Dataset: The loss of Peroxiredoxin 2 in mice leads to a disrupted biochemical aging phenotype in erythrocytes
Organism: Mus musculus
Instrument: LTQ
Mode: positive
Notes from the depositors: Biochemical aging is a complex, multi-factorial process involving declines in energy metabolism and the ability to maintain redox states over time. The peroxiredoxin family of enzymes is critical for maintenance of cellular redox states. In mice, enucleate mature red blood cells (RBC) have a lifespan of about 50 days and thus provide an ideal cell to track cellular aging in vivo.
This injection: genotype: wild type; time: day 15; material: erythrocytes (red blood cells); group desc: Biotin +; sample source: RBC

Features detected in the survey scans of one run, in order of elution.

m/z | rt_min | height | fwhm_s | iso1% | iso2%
575.4 | 5.32 | 1.6e4 | 2 | - | -
552.4 | 5.32 | 1.3e4 | 3 | - | -
886.7 | 5.32 | 1.3e4 | 3 | - | -
414.2 | 5.33 | 6.1e4 | 3 | - | -
371.3 | 5.33 | 3.7e4 | 10 | - | -
547.3 | 5.33 | 3.3e4 | 10 | - | -
836.8 | 5.33 | 3.3e4 | 3 | - | -
124.2 | 5.33 | 3.0e4 | 12 | - | -
492.1 | 5.33 | 2.7e4 | 6 | - | -
746.3 | 5.33 | 2.7e4 | 4 | - | -
630.3 | 5.33 | 2.1e4 | 4 | - | -
610.5 | 5.33 | 1.7e4 | 3 | - | -
378.2 | 5.34 | 7.1e4 | 3 | - | -
286.1 | 5.34 | 5.5e4 | 9 | - | -
831.5 | 5.34 | 4.2e4 | 3 | - | -
510.2 | 5.34 | 3.5e4 | 2 | - | -
837.3 | 5.34 | 2.7e4 | 5 | - | -
762.2 | 5.34 | 2.6e4 | 10 | 53 | -
574.3 | 5.34 | 2.5e4 | 3 | - | -
159.2 | 5.34 | 2.5e4 | 8 | - | -
636.4 | 5.34 | 1.9e4 | 3 | - | -
694.3 | 5.34 | 1.8e4 | 6 | - | -
781.3 | 5.34 | 1.8e4 | 6 | - | -
177.1 | 5.34 | 1.6e4 | 8 | - | -
590.4 | 5.34 | 1.2e4 | 4 | - | -
756.3 | 5.34 | 7.2e4 | 2 | - | -
377.2 | 5.34 | 6.8e4 | 7 | - | -
506.2 | 5.34 | 4.6e4 | 3 | - | -
758.6 | 5.34 | 3.9e4 | 4 | 63 | -
822.4 | 5.34 | 3.6e4 | 4 | - | -
544.1 | 5.34 | 2.8e4 | 1 | - | -
804.5 | 5.34 | 2.6e4 | 7 | - | -
798.6 | 5.34 | 2.4e4 | 4 | - | -
659.7 | 5.34 | 2.0e4 | 5 | - | -
765.4 | 5.34 | 2.0e4 | 6 | - | -
485.3 | 5.34 | 1.9e4 | 13 | - | -
848.3 | 5.34 | 1.7e4 | 5 | - | -
549.6 | 5.34 | 1.6e4 | 4 | - | -
580.7 | 5.34 | 1.4e4 | 2 | - | -
390.3 | 5.35 | 5.4e4 | 9 | - | -
511.3 | 5.35 | 4.8e4 | 5 | - | -
786.5 | 5.35 | 4.4e4 | 3 | 39 | -
408.3 | 5.35 | 4.3e4 | 6 | - | -
437.1 | 5.35 | 2.9e4 | 3 | - | -
644.4 | 5.35 | 2.5e4 | 6 | - | -
514.2 | 5.35 | 2.3e4 | 9 | - | -
612.0 | 5.35 | 2.1e4 | 4 | - | -
613.2 | 5.35 | 2.0e4 | 3 | - | -
779.4 | 5.35 | 2.0e4 | 5 | - | -
513.4 | 5.35 | 1.8e4 | 6 | - | -
867.4 | 5.35 | 1.7e4 | 2 | - | -
767.2 | 5.35 | 1.5e4 | 4 | - | -
176.2 | 5.35 | 1.1e4 | 3 | - | -
383.3 | 5.36 | 7.1e4 | 4 | - | -
645.7 | 5.36 | 4.7e4 | 1 | 56 | -
461.3 | 5.36 | 4.5e4 | 2 | - | -
388.2 | 5.36 | 4.1e4 | 15 | - | -
241.2 | 5.36 | 3.8e4 | 7 | - | -
799.8 | 5.36 | 3.1e4 | 2 | - | -
462.3 | 5.36 | 3.0e4 | 4 | - | -
594.2 | 5.36 | 2.3e4 | 4 | - | -
705.7 | 5.36 | 2.3e4 | 4 | - | -
638.7 | 5.36 | 2.0e4 | 2 | - | -
875.7 | 5.36 | 1.6e4 | 3 | - | -
668.5 | 5.36 | 4.5e4 | 1 | 49 | -
537.5 | 5.36 | 3.1e4 | 7 | - | -
688.8 | 5.36 | 3.1e4 | 2 | - | -
240.2 | 5.36 | 2.6e4 | 12 | - | -
350.2 | 5.36 | 2.5e4 | 5 | - | -
840.5 | 5.36 | 1.3e4 | 4 | - | -
343.3 | 5.37 | 6.2e4 | 3 | - | -
702.5 | 5.37 | 5.5e4 | 3 | - | -
785.5 | 5.37 | 5.2e4 | 4 | - | -
500.2 | 5.37 | 5.0e4 | 3 | - | -
293.2 | 5.37 | 4.1e4 | 8 | - | -
805.5 | 5.37 | 4.0e4 | 4 | 75 | -
349.2 | 5.37 | 3.5e4 | 5 | - | -
906.5 | 5.37 | 2.3e4 | 4 | - | -
143.2 | 5.37 | 1.5e4 | 4 | - | -
220.2 | 5.37 | 1.4e4 | 8 | - | -
287.2 | 5.38 | 7.2e4 | 3 | - | -
271.2 | 5.38 | 7.1e4 | 2 | - | -
435.3 | 5.38 | 7.0e4 | 5 | - | -
387.2 | 5.38 | 6.7e4 | 6 | - | -
458.2 | 5.38 | 6.2e4 | 3 | - | -
407.4 | 5.38 | 5.3e4 | 20 | - | -
447.2 | 5.38 | 4.9e4 | 8 | - | -
289.3 | 5.38 | 4.5e4 | 5 | - | -
664.3 | 5.38 | 3.1e4 | 3 | - | -
716.2 | 5.38 | 2.9e4 | 4 | - | -
791.5 | 5.38 | 2.4e4 | 7 | - | -
697.6 | 5.38 | 1.6e4 | 3 | - | -
606.4 | 5.38 | 1.4e4 | 4 | - | -
192.1 | 5.38 | 1.3e4 | 3 | - | -
438.0 | 5.38 | 6.7e4 | 3 | - | -
309.3 | 5.38 | 6.3e4 | 2 | - | -
576.3 | 5.38 | 4.4e4 | 2 | 57 | -
476.2 | 5.38 | 4.0e4 | 9 | - | -
805.0 | 5.38 | 3.9e4 | 5 | - | -
430.2 | 5.38 | 2.9e4 | 7 | - | -
